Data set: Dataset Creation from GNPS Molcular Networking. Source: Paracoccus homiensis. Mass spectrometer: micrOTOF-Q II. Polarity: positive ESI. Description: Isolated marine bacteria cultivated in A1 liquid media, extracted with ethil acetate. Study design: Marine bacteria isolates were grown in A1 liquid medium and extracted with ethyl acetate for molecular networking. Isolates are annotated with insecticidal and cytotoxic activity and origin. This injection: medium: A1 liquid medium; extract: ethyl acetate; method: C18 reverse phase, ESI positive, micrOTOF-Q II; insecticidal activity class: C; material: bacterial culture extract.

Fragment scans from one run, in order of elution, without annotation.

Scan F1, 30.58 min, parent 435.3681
97.0884,58
105.0706,50
118.0092,41
121.0973,63
125.1263,39
127.1650,39
250.7608,40
269.1945,91
277.2012,58
291.2212,38
296.2205,51
318.1895,45
351.8719,37
366.3092,66
375.2383,40
385.3231,52
416.3605,62
417.3343,100

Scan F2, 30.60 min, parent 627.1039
109.0978,20
133.0874,28
295.6830,19
309.1973,36
313.3049,65
341.7858,39
353.2151,34
357.3399,63
393.3484,64
411.3538,100
412.3715,31
415.2548,40
429.3704,84
430.3783,43
447.3780,29
448.3821,21
611.4606,21
625.4091,28

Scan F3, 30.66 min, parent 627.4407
133.0869,36
265.1608,25
309.1883,22
311.2403,14
313.3123,41
341.7764,20
353.2146,34
357.3346,25
393.3472,43
394.3577,14
397.2337,16
411.3592,73
412.3618,39
415.2449,25
429.3672,100
430.3697,20
441.2728,17
447.3857,33

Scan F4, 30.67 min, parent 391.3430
89.0518,40
107.0841,60
111.1193,72
147.1189,55
156.1350,49
195.1168,43
270.0892,44
285.2809,65
287.2777,44
347.3167,71
355.1316,55
357.2538,53
358.2718,67
373.2010,100
373.2952,59
375.3067,60
389.2555,83
389.3549,51

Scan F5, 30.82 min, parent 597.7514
117.0883,49
133.0833,100
265.1660,66
283.1773,29
283.2599,46
309.1874,47
313.3056,88
314.3093,32
327.2000,24
353.2193,73
357.3326,62
371.2174,31
377.2163,26
397.2449,33
415.2569,28
441.2692,22
547.3373,22
591.3519,30

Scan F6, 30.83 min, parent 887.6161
89.0531,28
133.0880,56
283.2597,100
314.3060,36
350.7632,44
359.3279,39
362.1993,52
363.1865,44
377.2104,52
418.1568,39
419.1414,31
463.2494,33
474.3203,100
475.3020,47
737.4485,26
855.5234,40
873.6069,31
880.6142,30

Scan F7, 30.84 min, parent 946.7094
157.1160,4
306.1205,10
362.1828,49
363.1893,38
409.3097,4
418.2457,28
419.2498,21
439.1154,9
474.3078,100
475.3234,28
475.4889,6
476.3177,11
477.3271,13
569.3727,5
633.5133,7
717.4955,5
931.6799,14
946.7085,10

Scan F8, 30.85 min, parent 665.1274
133.0885,15
283.2625,100
284.2634,17
309.1836,9
311.2922,10
335.1575,9
339.3185,14
339.7184,9
353.2075,12
355.1508,11
357.1401,10
383.3587,10
495.4463,20
523.4632,10
575.3624,9
649.4489,25
662.5757,12
663.4475,12

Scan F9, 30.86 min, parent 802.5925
283.2624,100
284.2657,40
441.2901,4
785.5546,11
786.5541,17
787.5424,5
802.5805,49

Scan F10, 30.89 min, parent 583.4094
117.0896,23
133.0853,100
265.1649,34
283.2473,19
309.1933,37
313.3069,66
314.3116,26
327.2826,21
353.2108,25
357.3391,55
368.3788,26
371.2208,34
382.4034,25
397.2458,46
415.2575,27
441.2807,22
503.3106,19
551.5008,29

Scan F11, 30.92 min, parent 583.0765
89.0532,14
117.0883,35
133.0844,100
177.1046,14
265.1698,21
283.1683,16
309.1880,32
313.3087,64
327.2046,18
341.7808,14
353.2132,41
357.3420,28
371.2272,24
397.2460,25
441.2687,14
442.2728,12
503.2982,17
547.3436,12

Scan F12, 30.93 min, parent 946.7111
117.0831,32
157.1233,100
158.1145,34
276.1305,34
289.1448,42
307.2479,37
331.2535,42
349.2861,34
362.1863,32
390.2966,33
391.2800,54
417.3375,34
523.3497,35
536.3367,34
698.2754,33
739.0963,42
930.6870,88
931.6937,42

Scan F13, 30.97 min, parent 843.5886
111.1155,16
117.0858,17
133.0827,58
274.1813,23
313.3038,45
319.7688,14
342.2799,17
357.3260,25
363.7899,25
364.2826,17
408.3037,18
474.3030,22
575.4795,19
829.5858,20
835.5659,33
836.0607,72
837.5587,22
843.5778,100

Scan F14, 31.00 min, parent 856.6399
95.0770,10
146.0614,7
283.1811,16
283.3040,9
311.2916,100
312.2980,23
313.3596,10
337.2490,7
355.3443,9
397.2477,7
399.3800,15
530.3224,10
540.3525,8
814.8231,7
839.5862,10
840.6124,34
841.6038,9
842.5937,13

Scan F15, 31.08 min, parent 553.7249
117.0856,14
133.0875,35
265.1649,24
283.1818,29
309.1887,24
313.2967,17
327.1896,13
355.0693,14
357.3389,20
371.2296,23
459.2689,13
520.5688,13
537.4253,13
539.4206,17
547.3362,13
550.6145,55
551.3583,28
551.6260,100

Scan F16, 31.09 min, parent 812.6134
95.0798,10
96.0839,5
107.0835,5
109.1049,10
123.1087,5
133.0824,11
311.2950,66
312.3020,18
357.1485,5
371.2265,8
381.3473,8
399.3612,5
795.5806,14
796.5812,34
797.5852,7
805.0295,7
805.5331,6
812.6016,100

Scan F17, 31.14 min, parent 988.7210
95.0819,14
111.1176,4
133.0807,16
341.2595,5
529.3321,3
583.2755,3
615.3536,4
633.6541,10
765.6725,3
795.6899,5
802.5259,4
821.5682,14
828.0568,5
901.1073,10
971.7003,6
972.6808,12
973.7100,5
988.7086,100

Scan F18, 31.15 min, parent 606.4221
117.0898,17
285.0077,11
291.2234,11
299.0586,13
309.2759,41
310.2783,13
349.2594,10
355.0673,67
375.1933,20
407.2961,20
431.2476,11
465.3363,9
504.3194,10
533.3652,17
534.3593,11
561.3552,100
562.3593,34
563.3726,14

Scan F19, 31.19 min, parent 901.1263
109.0993,67
275.1088,50
276.1508,45
287.3134,42
365.2530,39
395.2691,45
403.3177,44
437.2259,60
441.2992,42
464.2475,40
469.1705,48
505.4839,44
592.5055,55
627.4931,45
732.5372,42
791.1651,47
822.0817,100
887.6591,56

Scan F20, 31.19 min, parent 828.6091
133.0849,4
309.2758,100
310.2818,45
311.2742,13
317.2020,4
439.1234,5
811.5946,7
812.5862,12
813.5770,4
828.6030,46

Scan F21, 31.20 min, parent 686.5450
95.0767,1
109.0990,1
301.2765,3
321.7563,1
495.4396,13
496.4422,7
497.4508,1
539.4067,2
549.4943,3
579.4495,1
648.4038,1
666.5365,1
667.5138,1
668.5343,1
669.5077,2
671.5045,1
684.5616,3
686.5374,100

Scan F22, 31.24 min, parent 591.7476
89.0558,24
95.0806,34
97.0897,28
111.1135,32
131.0697,19
133.0858,100
265.1588,42
309.1872,28
339.3287,61
340.3305,18
353.2139,41
371.2351,26
383.3443,45
393.1956,26
459.2930,18
503.2931,24
573.3978,26
589.4217,33

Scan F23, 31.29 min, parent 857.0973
115.0698,66
298.1640,45
349.1796,70
364.2267,35
376.7809,33
383.3412,86
391.1815,32
393.2145,82
437.2307,100
457.3065,51
463.2483,36
769.5334,66
777.5498,88
783.4693,37
840.6119,54
849.0860,55
849.5657,38
850.5739,58

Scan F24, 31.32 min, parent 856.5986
95.0822,32
109.0993,82
111.1155,86
115.0748,41
117.0865,35
133.0916,45
296.1853,45
339.3239,57
349.1903,32
383.3509,34
393.2024,41
777.5532,62
778.0335,71
840.6140,100
841.6124,35
848.5748,74
849.0841,43
849.5612,36

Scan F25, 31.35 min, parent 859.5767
101.0521,60
105.0623,48
276.0990,50
291.2101,52
316.2770,71
321.2494,45
332.0403,43
341.3320,46
357.7905,50
369.2203,51
387.2197,55
393.2013,48
521.4330,43
577.5344,82
610.4245,50
688.4753,44
752.9700,46
843.6327,100

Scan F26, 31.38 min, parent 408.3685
89.0565,5
97.0956,6
103.0738,9
111.1122,15
113.1341,6
117.0903,30
131.0963,4
133.0869,14
283.2690,11
284.2614,4
301.2726,100
302.2744,23
303.2727,5
319.2769,10
359.3149,41
391.3372,64
392.3435,9
408.3645,43

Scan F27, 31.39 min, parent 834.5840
97.0961,23
113.0608,27
117.0835,37
133.0844,95
317.7038,27
333.2689,23
339.3248,39
383.3430,41
393.2086,32
471.3831,23
755.5316,42
826.0634,70
826.5635,100
827.0697,96
827.5748,29
828.0858,30
828.5270,50
829.0526,23

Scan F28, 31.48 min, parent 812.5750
95.0825,7
97.0987,8
109.0988,10
117.0923,9
133.0854,29
295.6889,7
339.3239,8
383.3471,13
733.5146,6
795.5853,11
796.5905,10
804.0474,18
804.5530,48
805.0491,27
805.5544,14
806.5234,10
807.0309,7
812.5797,100

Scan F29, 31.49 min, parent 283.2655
96.0788,82
97.1010,100
109.0930,88
189.9818,78
281.2200,47
281.7499,16

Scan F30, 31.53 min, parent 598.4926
117.0901,2
133.0851,1
257.2371,1
265.1596,1
283.1735,1
301.2719,10
302.2826,2
323.2083,2
345.2935,2
415.2548,1
433.3519,1
451.3600,2
452.3622,1
491.3948,2
581.4582,2
583.4413,1
584.4453,1
598.4858,100

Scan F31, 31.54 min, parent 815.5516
117.0886,65
133.0823,67
265.1684,89
291.2132,68
309.2165,58
312.1990,54
349.2434,66
350.2636,76
357.7783,100
367.2667,88
393.2148,72
458.3401,56
471.3077,76
481.2466,57
511.3933,67
540.3019,68
790.5792,74
798.6224,55

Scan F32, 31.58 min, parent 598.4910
111.1092,1
117.0886,2
133.0918,1
257.2487,1
265.1642,1
301.2739,10
302.2733,2
323.2046,2
345.3006,2
407.3342,1
451.3569,3
452.3579,1
491.3929,2
492.4000,1
579.4781,1
581.4449,2
583.4242,1
598.4875,100

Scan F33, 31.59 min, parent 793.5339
95.0846,8
109.0964,10
133.0833,13
252.1886,8
298.1602,8
305.1522,10
341.3264,11
349.1827,8
357.7592,7
383.3570,17
393.2036,12
408.8039,7
437.2401,10
481.2568,9
605.5436,10
785.0147,11
785.5159,13
793.5308,100

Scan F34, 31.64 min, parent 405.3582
91.0524,21
96.0835,26
105.0705,30
122.0881,32
129.0125,22
143.0678,24
235.2406,28
258.1904,23
263.2363,32
283.2482,100
284.2591,38
297.2247,23
311.2360,24
327.1677,22
347.3170,21
348.2933,26
403.3252,53
403.4177,99

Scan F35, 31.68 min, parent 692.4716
117.0909,27
133.0850,100
265.1638,11
313.3080,31
314.3129,13
341.7766,13
357.3373,25
358.3389,12
569.3517,13
680.9761,22
681.4759,45
681.9797,21
682.4775,13
683.4494,12
689.4892,37
689.9918,99
690.4924,35
692.4697,37

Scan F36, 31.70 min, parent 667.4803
117.0882,33
133.0854,82
265.1646,42
295.6893,25
309.1910,32
313.3090,83
319.7609,25
341.7753,39
342.2772,22
353.2164,41
357.3347,53
397.2414,23
546.8358,38
547.3381,25
658.9667,70
659.4680,60
659.9628,37
667.4752,100

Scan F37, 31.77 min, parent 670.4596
117.0894,28
133.0845,100
177.1121,12
309.1897,13
313.3097,27
341.7743,11
353.2177,11
357.3368,20
358.3370,12
547.3387,14
658.9648,13
659.4635,38
659.9641,15
661.4392,13
667.4789,20
667.9782,54
668.4774,20
670.4607,24

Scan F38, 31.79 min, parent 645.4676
117.0894,39
133.0842,100
265.1631,27
283.1701,20
309.1896,39
313.3097,88
314.3104,28
319.7639,17
341.7751,25
353.2130,41
357.3334,69
397.2441,22
516.3116,21
524.8206,25
636.9476,58
637.4494,43
637.9517,20
645.4643,67

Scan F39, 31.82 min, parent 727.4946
95.0813,7
97.0987,8
109.0987,9
111.1161,9
117.0904,14
133.0846,51
339.3237,12
354.7841,7
383.3514,11
591.3631,9
715.9955,17
716.4987,48
716.9979,19
717.4997,7
724.5112,49
725.0128,100
725.5166,50
727.4873,30

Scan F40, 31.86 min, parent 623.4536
117.0902,31
133.0835,100
265.1600,26
309.1902,35
313.3084,60
314.3154,13
341.7710,20
353.2144,24
357.3328,51
358.3393,18
363.7842,14
397.2402,20
494.2993,15
502.8140,17
503.3133,14
614.9379,35
615.4311,26
623.4471,23

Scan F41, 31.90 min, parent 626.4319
89.0554,7
117.0889,25
131.0695,8
133.0845,100
134.0893,12
177.1124,10
265.1672,14
309.1908,12
313.3087,30
314.3149,10
353.2184,14
357.3354,22
358.3414,9
397.2455,10
503.3135,9
615.4344,20
617.4105,8
623.9460,12

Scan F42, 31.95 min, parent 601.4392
117.0891,25
133.0852,100
265.1655,18
283.1734,10
309.1871,26
311.2340,9
313.3076,50
314.3126,10
341.7745,11
353.2151,29
357.3357,35
358.3390,9
397.2411,18
472.2902,15
480.7948,9
547.3325,11
591.3602,16
592.9220,13

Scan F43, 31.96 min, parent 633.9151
117.0885,35
291.2165,33
299.0781,32
300.0683,22
301.0598,37
349.2604,41
356.0680,43
357.0667,87
358.0674,85
359.0670,34
371.0973,35
372.0991,56
373.0955,98
374.0957,100
375.0962,30
407.2999,23
431.0835,26
432.0856,28

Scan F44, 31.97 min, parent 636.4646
117.0898,95
262.1945,20
291.2179,100
297.2709,52
309.2165,21
349.2552,75
359.0598,24
367.2614,21
371.2325,22
407.2999,67
425.3161,31
465.3448,37
482.3763,23
483.3568,29
523.3785,21
540.4049,22
619.4625,36
634.1542,22

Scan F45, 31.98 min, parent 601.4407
117.0880,26
133.0850,100
177.1116,12
265.1631,20
283.1742,11
309.1886,42
313.3087,61
314.3137,14
341.7720,12
353.2133,24
357.3335,43
358.3374,13
397.2390,25
419.3658,11
441.2710,16
472.2868,17
591.3645,16
592.9307,20

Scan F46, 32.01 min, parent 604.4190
97.0976,6
111.1138,7
117.0890,23
133.0849,100
134.0880,11
177.1148,10
265.1627,13
309.1909,14
313.3077,29
314.3130,9
353.2159,13
357.3356,18
358.3362,8
377.2118,8
397.2401,11
472.2848,7
472.7834,6
593.4238,10

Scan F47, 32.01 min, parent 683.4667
97.0982,24
109.1023,20
111.1144,27
117.0890,25
133.0851,100
265.1639,20
309.1909,19
339.3245,38
383.3487,23
547.3441,23
671.9750,25
672.4731,67
672.9722,29
674.4580,16
680.4922,35
680.9842,75
681.4836,28
683.4633,37

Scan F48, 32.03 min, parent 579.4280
89.0553,11
111.1131,14
117.0892,29
133.0843,100
177.1143,12
265.1680,25
269.2826,15
309.1897,29
313.3076,57
314.3101,11
353.2168,28
357.3362,44
397.2422,23
441.2719,12
450.2711,20
459.2805,12
503.3055,11
547.3354,15

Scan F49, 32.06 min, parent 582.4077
111.1144,13
117.0918,20
133.0855,100
177.1132,12
265.1619,16
283.1743,11
309.1894,24
313.3078,38
314.3080,16
333.1863,14
353.2134,21
357.3340,22
358.3367,12
377.2101,13
397.2422,14
450.2696,12
459.2849,13
547.3295,12

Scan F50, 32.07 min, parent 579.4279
89.0549,14
117.0902,30
133.0838,100
265.1659,28
269.2823,12
283.1736,13
309.1924,44
313.3096,60
314.3145,14
353.2152,26
357.3342,39
397.2419,23
441.2693,14
450.2734,17
450.7737,11
459.2841,12
503.3080,12
547.3270,21

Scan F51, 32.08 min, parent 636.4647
95.0812,22
109.0992,23
111.1168,35
115.0736,21
117.0894,92
133.0854,100
265.1632,28
291.2178,29
309.1924,36
339.3243,47
349.2545,22
353.2159,33
383.3509,29
397.2419,23
407.2980,29
502.8056,29
627.9429,43
628.4454,27

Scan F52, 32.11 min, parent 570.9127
115.0728,16
130.1538,20
133.1001,14
269.2764,13
271.2385,17
292.8389,15
308.8936,14
311.3016,19
313.2966,16
356.2259,15
371.2228,100
372.2272,33
384.2775,13
397.2356,18
438.3280,16
553.4250,22
555.3949,20
568.6125,41

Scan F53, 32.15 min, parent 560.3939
117.0907,19
133.0851,100
134.0898,10
177.1136,9
265.1677,13
283.1737,8
309.1867,18
313.3082,25
314.3105,8
353.2138,13
357.3340,17
358.3391,8
377.2138,9
397.2410,11
421.2413,8
428.2541,10
503.3039,9
547.3354,16

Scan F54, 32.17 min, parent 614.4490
95.0808,19
97.0954,29
109.1034,33
111.1174,35
117.0902,28
133.0851,100
265.1640,41
309.1875,34
327.2010,21
339.3228,66
353.2195,33
383.3517,48
397.2424,35
472.2832,44
480.7937,19
591.3553,20
605.9368,29
606.4360,25

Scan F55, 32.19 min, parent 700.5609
117.0884,2
133.0831,2
257.2574,1
277.7096,1
280.2006,1
301.2725,4
302.2751,1
345.2984,1
367.2287,1
389.3295,1
477.3762,1
495.3870,2
535.4153,1
536.4148,1
683.5423,1
684.5265,1
698.5499,1
700.5575,100

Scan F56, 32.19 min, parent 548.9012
93.0661,10
133.0889,19
265.1944,9
270.3095,10
283.1776,13
291.2223,19
292.2336,10
298.3383,87
306.2239,10
309.1699,11
313.2898,10
322.3375,15
369.2490,10
394.3543,10
436.3131,10
530.4150,9
546.5913,100
547.2266,9

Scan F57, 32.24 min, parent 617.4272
95.0812,23
97.0971,20
109.1016,27
111.1151,28
117.0894,20
133.0846,100
265.1658,20
309.1908,27
327.2018,14
339.3226,39
340.3243,14
353.2158,21
383.3500,28
397.2401,19
472.2848,17
480.8042,13
481.2933,14
606.4348,13

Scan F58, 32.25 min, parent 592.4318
89.0551,18
95.0805,29
97.0974,20
109.1008,32
111.1149,25
117.0901,22
133.0850,100
265.1651,28
309.1942,38
327.2010,22
339.3227,41
353.2185,32
371.2220,20
383.3546,29
397.2432,30
450.2764,22
458.7764,21
547.3303,32

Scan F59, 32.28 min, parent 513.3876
117.0923,21
133.0853,100
265.1711,16
283.1732,22
309.1877,36
313.3054,50
327.2018,22
333.1855,16
357.3350,28
358.3375,13
375.3466,12
397.2419,26
441.2672,12
459.2724,32
471.1039,13
503.3022,61
504.3038,12
513.3946,16

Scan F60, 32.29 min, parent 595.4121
89.0562,11
95.0799,18
97.0963,22
109.0998,16
111.1147,30
117.0916,20
125.1291,12
133.0854,100
134.0867,11
265.1621,12
283.1745,12
309.1902,22
327.1942,12
339.3266,29
353.2156,19
383.3474,24
459.2842,16
591.3582,14

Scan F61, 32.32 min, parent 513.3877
89.0540,8
111.1177,7
117.0869,12
131.0702,7
133.0840,100
177.1132,9
265.1627,10
283.1764,7
309.1903,21
313.3101,26
327.2050,10
353.2217,11
357.3372,14
384.2295,13
397.2430,14
415.2477,9
459.2729,28
503.3044,28

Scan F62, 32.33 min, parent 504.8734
110.1018,26
116.0464,22
117.0897,26
133.0780,25
134.0821,20
247.1092,29
256.2039,22
261.0186,22
268.2158,28
287.1404,20
313.1789,22
332.2416,24
347.2537,20
355.3421,25
456.3927,23
480.1208,20
502.4234,100
503.3532,30

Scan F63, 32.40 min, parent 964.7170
89.0557,2
97.0978,1
111.1190,2
113.0599,1
117.0904,3
131.0667,3
133.0866,16
134.0867,2
135.0948,1
313.3039,2
353.2172,1
357.3344,2
441.2488,1
947.6740,4
948.6922,20
949.6870,8
950.6804,2
964.7120,100

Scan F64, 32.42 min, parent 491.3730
119.0743,13
131.0680,20
133.0843,100
283.1742,40
309.1886,40
313.3084,30
327.1982,23
333.1745,14
340.1981,23
353.2188,41
357.3351,35
362.2215,40
371.2207,15
415.2539,33
441.2619,19
459.2871,24
460.2812,15
489.4261,15

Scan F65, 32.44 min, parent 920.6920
89.0537,12
111.1116,16
117.0884,16
126.1398,9
133.0915,36
314.3116,8
357.3383,14
421.3648,9
442.2684,10
566.1952,8
578.4431,9
652.9281,9
753.0655,8
889.5625,9
898.1931,8
904.6668,13
905.6727,100
906.6542,37

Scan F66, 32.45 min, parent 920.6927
89.0548,11
117.0884,35
133.0830,39
134.0876,40
178.1123,21
283.2894,15
313.2976,16
325.7743,11
327.2732,11
357.3338,11
597.4720,17
680.4089,11
904.6620,66
905.6642,100
906.6733,49
906.9667,18
917.8563,14
920.6797,13

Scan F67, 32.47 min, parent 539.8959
90.0568,6
103.0499,4
111.1139,5
117.0955,10
157.1185,8
265.1674,8
283.2586,10
313.3090,7
327.1953,11
328.1994,6
328.2928,5
349.2550,12
407.3041,8
487.4397,4
501.3725,5
521.4096,9
536.6106,18
537.6121,100

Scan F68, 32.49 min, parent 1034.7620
95.0779,1
109.0992,1
117.0887,2
123.1097,1
125.1309,1
131.0694,1
133.0832,4
1017.7156,3
1018.7242,1
1019.7242,1
1034.7523,100

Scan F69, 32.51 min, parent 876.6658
117.0879,9
133.0843,37
313.3097,25
314.3175,7
328.7538,12
341.3264,12
357.3338,7
399.2545,8
441.2587,9
471.1017,41
504.3088,7
632.5436,8
636.4006,10
860.6392,91
861.6392,100
862.6185,8
873.1517,8
876.6609,59

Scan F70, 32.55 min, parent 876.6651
89.0565,13
117.0934,20
133.0839,33
134.0861,14
313.3080,17
314.3234,11
341.3447,8
355.2113,7
357.3327,10
358.3349,22
471.1064,11
635.4058,8
636.3726,10
859.6436,10
860.6394,88
861.6367,100
862.6649,15
876.6671,29

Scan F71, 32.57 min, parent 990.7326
95.0833,2
97.0959,1
109.1058,2
111.1130,2
117.0860,2
125.1296,1
131.0654,1
133.0855,9
318.1414,1
353.2224,1
383.3478,1
582.2850,1
596.3091,4
973.7067,6
974.6957,5
975.0374,1
975.7101,2
990.7260,100

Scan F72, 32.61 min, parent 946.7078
95.0786,23
111.1089,16
117.0847,12
133.0850,19
309.1856,21
333.2771,13
340.3152,17
383.4631,13
397.2457,22
721.8519,15
774.8066,16
830.2466,12
843.1202,14
929.6447,19
930.6766,100
931.6725,71
932.7370,15
946.7151,52

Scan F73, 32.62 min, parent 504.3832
97.0612,23
111.1249,24
133.0877,100
177.1274,17
265.1718,29
295.2971,18
309.1811,24
309.2802,93
310.2837,37
327.2064,41
347.1952,16
353.2257,41
371.2105,16
415.2511,17
437.2395,19
459.2713,37
481.2620,24
502.4166,48

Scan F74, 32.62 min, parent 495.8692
117.0901,41
134.0270,39
270.3164,100
283.1686,81
283.2490,62
284.1719,39
285.2407,40
298.2286,49
301.0846,36
354.2966,35
455.3656,38
466.3590,37
467.4601,35
479.3649,41
480.4428,36
492.4498,41
493.4629,60
494.3526,76
